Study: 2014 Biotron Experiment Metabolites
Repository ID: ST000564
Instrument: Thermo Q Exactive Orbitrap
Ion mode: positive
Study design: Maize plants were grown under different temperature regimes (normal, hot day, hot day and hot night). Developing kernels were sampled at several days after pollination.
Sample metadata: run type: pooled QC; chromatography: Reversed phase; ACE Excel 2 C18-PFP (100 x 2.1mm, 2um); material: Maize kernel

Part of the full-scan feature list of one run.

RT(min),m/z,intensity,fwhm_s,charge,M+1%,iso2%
7.53,225.110,1.6e5,15,-,-,-
7.53,111.055,6.1e4,6,-,-,-
7.53,126.990,5.3e4,36,-,-,-
7.54,102.013,6.6e4,4,-,-,-
7.54,152.995,6.0e4,126,-,-,-
7.55,102.062,1.6e5,11,-,-,-
7.55,94.547,1.3e5,5,-,-,-
7.55,90.009,5.9e4,4,-,-,-
7.56,192.139,2.0e5,12,-,-,-
7.56,156.991,7.2e4,157,-,-,-
7.56,82.020,6.3e4,42,-,-,-
7.56,208.133,4.6e4,12,-,-,-
7.56,319.136,4.2e4,4,-,-,-
7.57,208.095,1.4e5,12,-,-,-
7.57,231.170,6.9e4,10,-,-,-
7.57,163.491,5.2e4,38,-,-,-
7.57,131.011,4.2e4,60,-,-,-
7.59,204.025,1.0e5,144,-,-,-
7.59,110.008,4.9e4,8,-,-,-
7.59,91.028,5.6e5,2,-,-,-
7.59,82.023,2.4e5,56,-,-,-
7.61,70.013,3.5e5,3,-,-,-
7.62,83.518,9.3e4,7,-,-,-
7.62,156.102,4.7e4,22,-,-,-
7.62,102.046,1.8e5,36,-,-,-
7.62,203.175,6.5e4,18,-,-,-
7.62,181.009,5.4e4,152,-,-,-
7.63,91.028,5.2e5,5,-,-,-
7.64,349.183,3.9e5,4,1,17,-
7.64,327.201,1.2e5,3,-,-,-
7.64,206.020,1.1e5,142,-,-,-
7.64,150.128,9.4e4,20,-,-,-
7.64,89.504,7.6e4,5,-,-,-
7.64,182.115,6.2e4,9,-,-,-
7.64,222.149,5.8e4,6,-,-,-
7.64,116.525,4.7e4,32,-,-,-
7.64,110.033,4.5e4,17,-,-,-
7.65,344.228,4.6e5,4,1,17,-
7.65,94.547,1.2e5,2,-,-,-
7.65,372.259,1.2e5,4,1,23,-
7.65,124.040,7.2e4,3,-,-,-
7.65,90.009,5.7e4,8,-,-,-
7.66,102.008,1.8e5,3,-,-,-
7.66,102.055,8.1e4,3,-,-,-
7.68,102.063,1.2e5,2,-,-,-
7.68,180.099,3.2e5,19,-,-,-
7.68,90.507,1.1e5,2,-,-,-
7.69,151.005,4.6e4,21,-,-,-
7.69,110.008,4.4e4,5,-,-,-
7.71,131.107,9.4e4,10,-,-,-
7.71,89.009,4.3e4,14,-,-,-
7.71,194.175,2.1e5,13,1,12,-
7.71,158.118,1.5e5,19,-,-,-
7.71,135.063,9.5e4,6,-,-,-
7.71,124.040,7.7e4,2,-,-,-
7.71,165.994,5.1e4,101,-,-,-
7.72,91.028,5.1e5,2,-,-,-
7.72,70.013,2.9e5,2,-,-,-
7.72,91.025,9.9e4,2,-,-,-
7.72,73.066,1.0e5,13,-,-,-
7.72,117.092,9.3e4,14,-,-,-
7.73,156.042,2.5e5,224,-,-,-
7.73,192.096,1.7e5,4,-,-,-
7.73,162.111,1.0e5,4,-,-,-
7.73,73.532,7.1e4,4,-,-,-
7.73,132.078,6.6e4,3,-,-,-
7.73,174.113,4.6e4,13,-,-,-
7.74,207.110,5.2e5,4,-,-,-
7.74,292.068,1.2e5,4,-,-,-
7.74,146.039,1.2e5,191,-,-,-
7.74,190.084,1.2e5,3,-,-,-
7.74,90.009,6.7e4,2,-,-,-
7.74,206.104,4.9e4,3,-,-,-
7.74,134.094,4.8e4,5,-,-,-
7.74,230.098,4.3e4,3,-,-,-
7.74,218.985,3.1e5,244,-,-,-
7.74,252.080,1.0e5,4,-,-,-
7.74,123.046,1.0e5,15,-,-,-
7.74,200.991,8.8e4,140,-,-,-
7.74,163.095,6.9e4,4,-,-,-
7.74,164.562,6.7e4,4,-,-,-
7.74,147.067,6.3e4,4,-,-,-
7.74,150.121,6.0e4,10,-,-,-
7.74,129.055,4.7e4,4,-,-,-
7.74,314.051,4.5e4,4,-,-,-
7.75,91.028,5.5e5,3,-,-,-
7.75,70.013,3.2e5,2,-,-,-
7.75,99.014,1.9e5,56,-,-,-
7.75,94.546,1.4e5,3,-,-,-
7.75,114.074,1.0e5,81,-,-,-
7.75,124.040,9.4e4,7,-,-,-
7.75,111.056,7.0e4,11,-,-,-
7.76,110.051,5.0e4,34,-,-,-
7.76,83.081,4.6e4,13,-,-,-
7.76,102.062,1.8e5,6,-,-,-
7.79,213.983,5.3e4,139,-,-,-
7.80,102.007,1.6e5,6,-,-,-
7.81,388.255,2.5e5,4,1,21,-
7.81,83.518,1.1e5,16,-,-,-
7.81,416.285,6.4e4,3,-,-,-
